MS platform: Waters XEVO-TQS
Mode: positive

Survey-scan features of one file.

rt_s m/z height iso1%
558 789.433 8.3e7 -
560 358.822 1.3e8 -
560 358.886 1.3e8 -
560 359.014 1.3e8 -
560 358.950 1.3e8 -
560 358.758 1.3e8 -
560 359.078 1.3e8 -
560 358.694 1.3e8 -
560 359.142 1.3e8 -
560 358.630 1.3e8 -
560 359.206 1.2e8 -
560 358.566 1.1e8 -
560 359.270 1.0e8 -
560 358.502 1.0e8 -
560 360.743 9.6e7 -
560 360.807 9.0e7 -
560 629.386 8.2e7 -
564 147.065 1.3e8 -
564 147.001 1.3e8 -
564 146.809 1.3e8 -
564 145.336 1.3e8 -
564 144.440 1.3e8 -
564 147.194 1.3e8 -
564 146.681 1.3e8 -
564 146.553 1.2e8 -
564 146.617 1.2e8 -
564 147.258 1.2e8 -
564 146.489 9.7e7 -
564 145.400 8.8e7 -
564 147.322 8.0e7 -
574 178.060 3.7e6 -
576 223.973 3.0e6 -
576 177.675 2.5e6 -
576 117.928 2.4e6 -
576 221.668 1.9e6 -
580 181.838 2.8e6 -
580 178.316 2.7e6 -
580 182.286 2.3e6 -
582 193.876 2.6e6 -
590 281.154 1.9e6 -
592 170.631 3.4e6 -
